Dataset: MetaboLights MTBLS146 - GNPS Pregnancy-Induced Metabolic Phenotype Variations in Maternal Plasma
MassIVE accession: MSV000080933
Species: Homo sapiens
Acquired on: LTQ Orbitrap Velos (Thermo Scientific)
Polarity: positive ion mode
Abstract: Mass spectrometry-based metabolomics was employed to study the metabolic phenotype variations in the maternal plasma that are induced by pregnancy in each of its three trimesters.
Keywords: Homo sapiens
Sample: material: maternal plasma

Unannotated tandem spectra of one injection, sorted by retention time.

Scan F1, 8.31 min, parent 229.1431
strong (>30%): 129.0456 147.0576 211.1462
medium (5-30%): 111.0694 193.0770
weak (<5%): 88.1254 141.1015

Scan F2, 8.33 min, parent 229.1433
strong (>30%): 129.0660 147.0734 211.1445
medium (5-30%): 111.0853 141.0958 193.1190
weak (<5%): 197.0730

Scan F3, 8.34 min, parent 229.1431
strong (>30%): 129.1267 147.0865 211.2056
medium (5-30%): 111.0950 193.1497
weak (<5%): 197.0941

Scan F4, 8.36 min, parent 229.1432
strong (>30%): 129.0767 147.0774 211.1371
medium (5-30%): 111.1099 193.1593
weak (<5%): 141.0981 197.0552

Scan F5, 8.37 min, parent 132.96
strong (>30%): 88.9362
medium (5-30%): 87.0654 100.9642 105.0439
weak (<5%): 88.0297 115.0419

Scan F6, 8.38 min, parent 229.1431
strong (>30%): 129.0766 147.0493 211.1379
medium (5-30%): 111.1383 193.1078
weak (<5%): 141.1103

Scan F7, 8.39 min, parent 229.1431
strong (>30%): 129.0467 147.0501 211.1080
medium (5-30%): 193.0830
weak (<5%): 88.0877 111.1453 197.0204

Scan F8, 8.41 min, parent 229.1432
strong (>30%): 129.0492 147.0404 211.1108
medium (5-30%): 111.0858 193.1147
weak (<5%): 88.1134 197.0289

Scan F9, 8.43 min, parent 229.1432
strong (>30%): 129.0496 147.0501 211.1034
medium (5-30%): 111.0445 193.0797
weak (<5%): 88.1125 197.0965

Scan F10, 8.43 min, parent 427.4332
strong (>30%): 339.7471
medium (5-30%): 396.1771 413.4216

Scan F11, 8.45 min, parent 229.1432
strong (>30%): 129.0574 147.0314 211.1134
medium (5-30%): 111.0619 193.1053
weak (<5%): 88.1085 141.1544

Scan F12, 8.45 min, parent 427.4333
strong (>30%): 340.0462 395.3776 395.9926
medium (5-30%): 394.4749 413.3972

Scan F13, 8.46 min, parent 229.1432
strong (>30%): 129.0955 147.0760 211.1300
medium (5-30%): 111.1015 193.1213
weak (<5%): 197.0880

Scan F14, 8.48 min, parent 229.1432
strong (>30%): 129.0812 147.0523 211.1441
medium (5-30%): 111.0972 193.1219
weak (<5%): 141.1037 197.0770

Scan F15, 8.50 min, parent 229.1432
strong (>30%): 129.0989 147.0809 211.1339
medium (5-30%): 111.1102 193.1097
weak (<5%): 141.1073 197.0251 199.0407

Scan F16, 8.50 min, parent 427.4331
strong (>30%): 340.0340 395.2516 396.0022
medium (5-30%): 413.4014

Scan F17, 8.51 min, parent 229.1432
strong (>30%): 129.0852 147.0872 211.1573
medium (5-30%): 111.0950 193.1345
weak (<5%): 88.1241 141.1364

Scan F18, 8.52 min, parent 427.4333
strong (>30%): 339.7327 395.4350 396.1211
medium (5-30%): 413.4786

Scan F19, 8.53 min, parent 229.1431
strong (>30%): 129.0303 147.0308 211.0911
medium (5-30%): 111.0907 141.0820 193.0594
weak (<5%): 83.1006 88.1146 197.0406 199.0243

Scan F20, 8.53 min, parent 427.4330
strong (>30%): 339.7357 395.7037
medium (5-30%): 413.4214

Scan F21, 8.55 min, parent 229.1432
strong (>30%): 129.0612 147.0753 211.1005
medium (5-30%): 111.0969 193.1894
weak (<5%): 83.1102 199.1617

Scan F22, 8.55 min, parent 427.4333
strong (>30%): 339.7296 396.1116
medium (5-30%): 394.4455 413.4469

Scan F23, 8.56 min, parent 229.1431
strong (>30%): 129.0759 147.0825 211.1607
medium (5-30%): 111.1041 193.1594
weak (<5%): 197.0652

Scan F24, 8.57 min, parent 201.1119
strong (>30%): 129.0567 183.0538
medium (5-30%): 111.0485 147.0708 155.0417 157.0530 168.9965 171.0005 173.0895

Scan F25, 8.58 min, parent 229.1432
strong (>30%): 129.0661 147.0578 211.1540
medium (5-30%): 111.0619 193.1115
weak (<5%): 88.0832 141.0858 197.0722

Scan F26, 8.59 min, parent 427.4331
strong (>30%): 339.7280 395.7136
medium (5-30%): 413.3944

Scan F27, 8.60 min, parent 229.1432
strong (>30%): 129.0858 147.0669 211.1315
medium (5-30%): 111.1005 193.1208
weak (<5%): 197.0020 199.0508

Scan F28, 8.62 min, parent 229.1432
strong (>30%): 129.0620 147.0586 211.1548
medium (5-30%): 111.0741 193.1163 197.0707
weak (<5%): 88.1014 141.0812

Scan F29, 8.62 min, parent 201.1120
strong (>30%): 129.1008 183.1049
medium (5-30%): 111.1161 147.0970 155.0252 157.0085 169.0630 171.0607 173.1041 184.0960
weak (<5%): 101.1283

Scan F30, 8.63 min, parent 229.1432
strong (>30%): 129.0939 147.1230 211.1461
medium (5-30%): 193.1459
weak (<5%): 111.1049 197.1628

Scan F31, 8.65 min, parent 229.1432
strong (>30%): 129.0506 147.0605 211.1241
medium (5-30%): 111.0949 193.1102 197.0694
weak (<5%): 88.1200

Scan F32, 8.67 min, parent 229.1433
strong (>30%): 129.0680 147.0529 211.1007
medium (5-30%): 111.0801 193.1488 197.0564
weak (<5%): 141.1234

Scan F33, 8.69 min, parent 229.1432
strong (>30%): 129.0692 147.0445 211.1358
medium (5-30%): 111.0815 193.1139 197.0779
weak (<5%): 141.0945

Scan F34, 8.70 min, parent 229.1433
strong (>30%): 129.0729 147.0654 211.1392
medium (5-30%): 111.0851 193.1256
weak (<5%): 141.1162 197.0585

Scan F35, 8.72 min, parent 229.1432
strong (>30%): 129.0495 147.0251 211.1015
medium (5-30%): 111.0857 193.1230 196.9417
weak (<5%): 83.1050

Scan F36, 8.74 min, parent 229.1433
strong (>30%): 129.0749 147.1064 211.1496
medium (5-30%): 111.0526 193.1125
weak (<5%): 83.1046 141.1173 197.0536

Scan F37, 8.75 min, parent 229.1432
strong (>30%): 129.0858 147.0703 211.1042
medium (5-30%): 111.0713 193.1232 197.0325
weak (<5%): 83.1121 88.1082

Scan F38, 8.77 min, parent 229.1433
strong (>30%): 129.0895 147.0939 211.1337
medium (5-30%): 111.1069 193.1020
weak (<5%): 88.1245 197.0777

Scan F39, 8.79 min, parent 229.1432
strong (>30%): 129.0872 147.0870 211.1029
medium (5-30%): 111.0507 193.1289 197.0075
weak (<5%): 88.1158

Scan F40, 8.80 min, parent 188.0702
strong (>30%): 146.1424
medium (5-30%): 170.0949

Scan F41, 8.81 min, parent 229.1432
strong (>30%): 129.0916 147.0506 211.1294
medium (5-30%): 111.0779 193.1022
weak (<5%): 197.0477

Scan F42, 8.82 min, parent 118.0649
strong (>30%): 88.9995
medium (5-30%): 86.9755 91.0784
weak (<5%): 73.1071 88.0401

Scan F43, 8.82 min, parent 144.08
strong (>30%): 98.1244 101.0477 112.1001 117.1242 126.1493 127.1010
medium (5-30%): 99.1195 100.1042 102.0972 111.0836 116.0653
weak (<5%): 114.0325

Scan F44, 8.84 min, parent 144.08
strong (>30%): 101.0337 116.1480 117.0976 126.1083 127.1352
medium (5-30%): 88.0165 97.0919 102.1141 102.9427 111.0389 113.0629 115.0821

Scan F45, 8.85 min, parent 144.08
strong (>30%): 116.1376 117.1301 127.1118
medium (5-30%): 94.1097 101.0456 140.0603

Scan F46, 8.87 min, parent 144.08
strong (>30%): 101.0325 117.0972 126.1502 127.1217
medium (5-30%): 99.1264 99.9485 115.1542
weak (<5%): 71.0384

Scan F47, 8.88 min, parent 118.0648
strong (>30%): 72.0867 89.0403
medium (5-30%): 87.0105 91.0259
weak (<5%): 88.0294

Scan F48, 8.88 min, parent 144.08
strong (>30%): 117.1088 126.1399 127.0903
medium (5-30%): 84.9661 99.0727 100.0363 101.0235 112.1282 115.0650 116.1261

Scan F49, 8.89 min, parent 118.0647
strong (>30%): 72.0755 89.0111
medium (5-30%): 91.0594 100.1312

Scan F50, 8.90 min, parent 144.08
strong (>30%): 84.1041 99.1225 101.0559 112.1311 116.0607 126.0998
medium (5-30%): 85.0461 88.0995 122.1568 129.0469
weak (<5%): 100.0356

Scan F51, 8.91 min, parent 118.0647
strong (>30%): 72.1710 89.0129
medium (5-30%): 87.0879 88.2462

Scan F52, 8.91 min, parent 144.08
strong (>30%): 84.0786 98.1055 98.9916 101.0224 111.0970 116.0931 118.1074 126.0610 127.0920
medium (5-30%): 70.0325 97.0812 100.1142 105.0878
weak (<5%): 83.0983 102.0646

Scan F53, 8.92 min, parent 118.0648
strong (>30%): 88.9950
medium (5-30%): 87.0628 87.9671 91.0719
weak (<5%): 75.0454

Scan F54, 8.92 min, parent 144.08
strong (>30%): 84.1174 101.0308 112.1241 117.1300 126.1443 127.1328
medium (5-30%): 60.0789 85.0478 88.0804 98.1173 100.1045 111.1177 113.0815 114.0945
weak (<5%): 75.0999 115.0182

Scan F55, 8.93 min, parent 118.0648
strong (>30%): 88.9860
medium (5-30%): 73.0591 87.0313 88.0478 91.1111
weak (<5%): 74.1077

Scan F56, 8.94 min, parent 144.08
strong (>30%): 98.1201 99.0908 100.9411 112.1155 116.0851 126.1299 127.0077
medium (5-30%): 86.0893 100.0689 103.0323 113.0155 114.1199 117.1262 130.0183
weak (<5%): 68.0423

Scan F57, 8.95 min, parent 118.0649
strong (>30%): 88.9829
medium (5-30%): 87.0493 91.0791 100.0919
weak (<5%): 88.0208

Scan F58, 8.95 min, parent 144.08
strong (>30%): 84.0880 100.9494 112.1041 126.0737 127.0339
medium (5-30%): 99.0782 100.0631 102.0946 111.1057 115.0366 117.1156
weak (<5%): 114.0419 127.9756

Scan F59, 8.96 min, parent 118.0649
strong (>30%): 72.0735 88.9379
medium (5-30%): 87.0520 87.9879
weak (<5%): 91.0641

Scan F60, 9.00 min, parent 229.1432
strong (>30%): 129.0808 147.0889 211.1131
medium (5-30%): 111.0939 183.0880 193.1098 197.0801

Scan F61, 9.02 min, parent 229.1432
strong (>30%): 129.0564 147.0504 211.1251
medium (5-30%): 111.0842 183.0033 193.1065 197.0592
weak (<5%): 88.1231 141.0832

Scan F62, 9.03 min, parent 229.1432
strong (>30%): 129.0466 147.0461 211.1024
medium (5-30%): 111.0669 183.0102 193.0945 197.0493
weak (<5%): 83.1142 88.0891

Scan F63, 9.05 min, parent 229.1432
strong (>30%): 129.1096 147.0711 211.1486
medium (5-30%): 111.1413 193.1439 197.0962
weak (<5%): 141.1416 183.0310
